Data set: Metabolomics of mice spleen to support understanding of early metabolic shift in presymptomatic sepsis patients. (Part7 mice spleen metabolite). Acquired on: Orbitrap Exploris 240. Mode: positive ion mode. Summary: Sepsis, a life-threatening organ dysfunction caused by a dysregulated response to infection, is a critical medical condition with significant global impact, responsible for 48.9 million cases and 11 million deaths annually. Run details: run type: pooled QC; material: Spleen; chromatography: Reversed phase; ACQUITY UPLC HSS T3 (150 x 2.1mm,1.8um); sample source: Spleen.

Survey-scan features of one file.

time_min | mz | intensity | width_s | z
6.57 | 332.218 | 2.3e6 | 3 | -
6.57 | 334.176 | 2.1e6 | 3 | -
6.57 | 132.102 | 2.1e6 | 3 | -
6.57 | 651.917 | 1.7e6 | 3 | 2
6.57 | 434.947 | 1.6e6 | 3 | 3
6.57 | 253.152 | 1.4e6 | 3 | -
6.57 | 364.187 | 1.1e6 | 7 | 1
6.57 | 575.778 | 8.8e5 | 3 | -
6.57 | 201.123 | 5.6e5 | 3 | -
6.57 | 835.971 | 4.3e5 | 2 | -
6.57 | 326.148 | 4.0e5 | 3 | -
6.57 | 716.385 | 3.9e5 | 3 | 2
6.58 | 282.142 | 2.8e6 | 3 | -
6.58 | 120.081 | 2.3e6 | 3 | -
6.58 | 540.259 | 1.8e6 | 3 | 2
6.58 | 656.349 | 1.6e6 | 3 | 2
6.58 | 501.271 | 1.4e6 | 3 | -
6.58 | 483.238 | 9.5e5 | 3 | -
6.58 | 327.138 | 5.8e5 | 4 | -
6.58 | 774.171 | 5.1e5 | 3 | 2
6.58 | 351.132 | 5.0e5 | 3 | -
6.58 | 318.203 | 3.2e5 | 5 | -
6.59 | 495.318 | 1.3e6 | 3 | -
6.59 | 130.086 | 7.5e5 | 3 | -
6.59 | 295.165 | 7.4e5 | 3 | -
6.59 | 377.185 | 6.8e5 | 3 | -
6.59 | 727.422 | 6.6e5 | 3 | 2
6.59 | 738.400 | 6.3e5 | 3 | 2
6.59 | 738.148 | 4.9e5 | 3 | 2
6.59 | 542.799 | 4.6e5 | 3 | -
6.60 | 699.417 | 2.7e6 | 2 | 2
6.60 | 267.168 | 2.6e6 | 3 | 1
6.60 | 86.096 | 2.3e6 | 3 | -
6.60 | 590.413 | 2.0e6 | 3 | -
6.60 | 644.909 | 1.7e6 | 3 | 2
6.60 | 415.219 | 1.6e6 | 3 | -
6.60 | 655.396 | 1.3e6 | 3 | 3
6.60 | 458.309 | 1.2e6 | 3 | -
6.60 | 466.614 | 1.1e6 | 3 | 3
6.60 | 331.989 | 9.8e5 | 3 | 3
6.60 | 430.275 | 9.4e5 | 3 | 3
6.60 | 336.192 | 9.0e5 | 3 | -
6.60 | 288.192 | 8.6e5 | 3 | -
6.60 | 489.274 | 6.7e5 | 2 | -
6.60 | 490.287 | 6.3e5 | 3 | -
6.60 | 302.207 | 6.3e5 | 3 | -
6.60 | 384.190 | 5.2e5 | 3 | -
6.60 | 187.108 | 3.2e5 | 5 | -
6.61 | 626.822 | 2.7e6 | 4 | 2
6.61 | 256.166 | 2.2e6 | 3 | -
6.61 | 296.158 | 2.1e6 | 3 | -
6.61 | 257.150 | 2.0e6 | 3 | -
6.61 | 642.351 | 1.5e6 | 3 | -
6.61 | 642.602 | 1.4e6 | 3 | -
6.61 | 440.191 | 1.4e6 | 3 | -
6.61 | 650.706 | 1.1e6 | 3 | 3
6.61 | 385.245 | 1.0e6 | 3 | -
6.61 | 630.805 | 1.0e6 | 4 | 2
6.61 | 646.774 | 9.5e5 | 4 | 2
6.61 | 418.551 | 8.4e5 | 3 | -
6.61 | 68.869 | 8.3e5 | 3 | -
6.61 | 368.161 | 7.8e5 | 3 | -
6.61 | 395.263 | 5.9e5 | 3 | -
6.61 | 592.838 | 5.9e5 | 3 | 2
6.61 | 855.799 | 4.9e5 | 3 | 3
6.61 | 419.212 | 4.5e5 | 3 | -
6.61 | 358.174 | 4.1e5 | 3 | -
6.61 | 405.215 | 3.6e5 | 5 | -
6.61 | 497.480 | 3.3e5 | 3 | -
6.61 | 418.886 | 3.1e5 | 3 | -
6.62 | 316.223 | 2.2e6 | 3 | 1
6.62 | 338.205 | 7.7e5 | 3 | -
6.62 | 495.767 | 7.3e5 | 3 | -
6.62 | 407.228 | 4.5e5 | 3 | -
6.62 | 739.094 | 4.2e5 | 3 | -
6.62 | 187.097 | 3.9e5 | 3 | -
6.62 | 173.128 | 3.3e5 | 3 | -
6.62 | 646.272 | 3.2e5 | 3 | -
6.64 | 774.587 | 1.1e6 | 3 | -
6.64 | 903.517 | 9.0e5 | 3 | -
6.64 | 397.748 | 8.2e5 | 3 | -
6.64 | 776.447 | 7.7e5 | 3 | -
6.64 | 774.445 | 6.7e5 | 3 | -
6.64 | 903.349 | 6.6e5 | 5 | 2
6.64 | 781.448 | 5.5e5 | 3 | -
6.64 | 791.882 | 5.4e5 | 3 | -
6.64 | 781.586 | 4.9e5 | 3 | -
6.64 | 399.260 | 4.7e5 | 5 | -
6.64 | 557.329 | 4.7e5 | 4 | -
6.64 | 774.873 | 4.3e5 | 3 | -
6.64 | 783.589 | 4.2e5 | 3 | -
6.64 | 914.186 | 4.2e5 | 3 | -
6.64 | 679.642 | 4.1e5 | 3 | -
6.64 | 679.517 | 3.7e5 | 4 | -
6.64 | 781.730 | 3.5e5 | 3 | -
6.64 | 677.889 | 3.4e5 | 3 | -
6.64 | 911.680 | 3.4e5 | 3 | 2
6.64 | 429.211 | 3.0e5 | 3 | -
6.65 | 392.218 | 1.3e6 | 5 | 1
6.65 | 687.885 | 1.2e6 | 3 | -
6.65 | 687.634 | 9.0e5 | 3 | 2
6.65 | 776.589 | 8.6e5 | 3 | -
6.65 | 447.227 | 8.2e5 | 3 | 3
6.65 | 701.280 | 7.7e5 | 3 | 2
6.65 | 776.733 | 7.1e5 | 3 | -
6.65 | 754.151 | 6.9e5 | 3 | -
6.65 | 879.341 | 6.5e5 | 3 | 2
6.65 | 783.732 | 6.5e5 | 2 | -
6.65 | 923.694 | 5.9e5 | 3 | -
6.65 | 925.861 | 5.3e5 | 3 | -
6.65 | 793.741 | 5.2e5 | 3 | -
6.65 | 774.300 | 5.0e5 | 4 | -
6.65 | 793.885 | 4.9e5 | 4 | -
6.65 | 681.328 | 4.9e5 | 3 | -
6.65 | 905.686 | 4.9e5 | 4 | -
6.65 | 794.027 | 4.8e5 | 3 | -
6.65 | 911.851 | 4.6e5 | 3 | -
6.65 | 905.519 | 4.3e5 | 3 | 3
6.65 | 831.817 | 4.3e5 | 3 | -
6.65 | 677.764 | 4.0e5 | 3 | -
6.65 | 916.844 | 3.9e5 | 3 | -
6.65 | 659.758 | 3.8e5 | 2 | -
6.65 | 923.528 | 3.8e5 | 3 | 3
6.65 | 732.092 | 3.6e5 | 3 | -
6.65 | 413.276 | 3.4e5 | 3 | -
6.65 | 521.782 | 3.2e5 | 3 | -
6.65 | 903.182 | 3.2e5 | 5 | 2
6.65 | 924.029 | 3.0e5 | 4 | -
6.65 | 74.483 | 2.7e5 | 3 | -
6.66 | 73.704 | 2.2e6 | 3 | -
6.66 | 631.844 | 2.1e6 | 3 | -
6.66 | 430.302 | 1.7e6 | 3 | -
6.66 | 73.760 | 1.7e6 | 3 | -
6.66 | 690.289 | 1.7e6 | 4 | 2
6.66 | 642.373 | 1.7e6 | 3 | 2
6.66 | 277.118 | 1.2e6 | 3 | -
6.66 | 753.722 | 1.1e6 | 2 | -
6.66 | 698.848 | 1.0e6 | 3 | 2
6.66 | 754.008 | 1.0e6 | 3 | -
6.66 | 753.864 | 8.6e5 | 3 | -
6.66 | 171.113 | 7.0e5 | 3 | -
6.66 | 632.346 | 6.4e5 | 3 | -
6.66 | 689.787 | 6.3e5 | 3 | -
6.66 | 73.816 | 6.3e5 | 3 | -
6.66 | 281.099 | 6.0e5 | 3 | -
6.66 | 668.873 | 6.0e5 | 3 | -
6.66 | 575.778 | 5.3e5 | 3 | 2
6.66 | 771.158 | 5.3e5 | 3 | -
6.66 | 879.174 | 4.9e5 | 3 | 3
6.66 | 676.389 | 4.8e5 | 3 | 2
6.66 | 362.210 | 4.7e5 | 3 | -
6.66 | 350.206 | 4.6e5 | 3 | -
6.66 | 879.674 | 4.5e5 | 4 | -
6.66 | 761.149 | 4.4e5 | 3 | -
6.66 | 685.311 | 4.2e5 | 3 | 2
6.66 | 726.387 | 4.1e5 | 3 | -
6.66 | 783.875 | 4.1e5 | 3 | -
6.66 | 887.841 | 4.1e5 | 3 | -
6.66 | 782.014 | 4.1e5 | 3 | -
6.66 | 926.029 | 3.9e5 | 3 | -
6.66 | 761.007 | 3.9e5 | 4 | -
6.66 | 899.517 | 3.4e5 | 3 | 3
6.66 | 887.675 | 3.0e5 | 3 | -
6.66 | 682.304 | 2.9e5 | 3 | -
6.66 | 73.759 | 2.9e5 | 3 | -
6.67 | 308.160 | 2.7e6 | 3 | -
6.67 | 225.121 | 2.0e6 | 3 | -
6.67 | 375.203 | 1.8e6 | 3 | 1
6.67 | 290.150 | 1.7e6 | 3 | -
6.67 | 631.594 | 1.5e6 | 3 | 2
6.67 | 841.789 | 1.2e6 | 3 | 3
6.67 | 382.245 | 1.0e6 | 5 | -
6.67 | 486.292 | 8.2e5 | 3 | -
6.67 | 906.493 | 5.0e5 | 3 | -
6.67 | 679.868 | 4.2e5 | 3 | -
6.67 | 771.447 | 3.4e5 | 3 | -
6.67 | 680.119 | 3.4e5 | 3 | -
6.67 | 585.320 | 3.2e5 | 3 | -
6.67 | 73.703 | 3.0e5 | 4 | -
6.68 | 813.679 | 2.3e6 | 3 | -
6.68 | 956.816 | 2.1e6 | 3 | 3
6.68 | 814.681 | 2.0e6 | 3 | -
6.68 | 590.968 | 1.0e6 | 3 | 3
6.68 | 720.147 | 9.2e5 | 3 | 2
6.68 | 566.276 | 8.7e5 | 3 | 2
6.68 | 651.546 | 7.3e5 | 3 | -
6.68 | 719.897 | 6.1e5 | 3 | 2
6.68 | 560.845 | 4.1e5 | 3 | -
6.68 | 466.271 | 4.0e5 | 3 | -
6.68 | 510.328 | 3.6e5 | 3 | -
6.68 | 483.646 | 3.6e5 | 7 | 3
6.68 | 651.145 | 3.6e5 | 3 | -
6.68 | 694.854 | 2.8e5 | 2 | -
6.69 | 918.472 | 2.4e6 | 3 | 3
6.69 | 241.094 | 2.3e6 | 3 | -
6.69 | 160.075 | 1.7e6 | 3 | -
6.69 | 267.134 | 1.6e6 | 3 | -
6.69 | 710.906 | 1.4e6 | 3 | 2
6.69 | 185.128 | 1.1e6 | 3 | -
6.69 | 267.168 | 1.1e6 | 3 | -
